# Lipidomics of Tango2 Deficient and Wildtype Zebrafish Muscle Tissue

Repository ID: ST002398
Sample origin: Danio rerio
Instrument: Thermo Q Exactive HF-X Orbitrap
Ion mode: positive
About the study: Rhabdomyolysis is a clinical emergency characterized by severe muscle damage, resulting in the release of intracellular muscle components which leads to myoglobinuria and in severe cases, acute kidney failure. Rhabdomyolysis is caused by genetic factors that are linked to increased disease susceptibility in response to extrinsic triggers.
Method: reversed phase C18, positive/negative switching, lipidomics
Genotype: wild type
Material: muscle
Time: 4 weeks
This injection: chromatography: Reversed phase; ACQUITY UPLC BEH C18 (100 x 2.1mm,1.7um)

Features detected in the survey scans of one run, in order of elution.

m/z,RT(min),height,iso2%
672.6657,13.39,5.0e6,-
958.7866,13.39,3.4e6,-
930.7323,13.39,3.4e6,-
383.3521,13.39,3.1e6,-
858.7538,13.39,2.7e6,-
703.6266,13.39,2.1e6,-
1007.7865,13.39,1.9e6,-
1042.7867,13.41,1.7e7,-
717.6184,13.41,1.1e7,-
1121.0433,13.41,2.2e6,-
591.5349,13.41,1.5e6,-
977.8185,13.41,1.5e6,-
971.7108,13.43,2.6e7,-
646.6515,13.43,1.4e7,-
987.6851,13.43,1.2e7,-
950.7303,13.43,8.3e6,-
1022.7820,13.43,5.6e6,-
669.4878,13.43,5.3e6,-
1021.7267,13.43,3.6e6,-
956.7419,13.43,3.4e6,-
278.2844,13.43,2.8e6,-
934.7499,13.43,2.6e6,-
1008.7986,13.43,2.6e6,-
670.6683,13.43,2.4e6,-
845.6635,13.46,3.0e7,-
536.4379,13.46,1.3e7,-
861.6377,13.46,1.2e7,23
883.6790,13.46,1.0e7,-
952.7416,13.46,5.5e6,-
829.6863,13.46,5.0e6,-
444.3751,13.46,4.3e6,-
899.6539,13.46,4.0e6,-
589.4831,13.46,2.4e6,-
750.6608,13.46,2.2e6,-
604.5382,13.46,2.1e6,-
887.6531,13.48,2.9e7,-
823.6818,13.48,2.5e7,20
994.3312,13.48,1.7e7,98
922.7510,13.48,1.6e7,28
855.7050,13.48,1.4e7,46
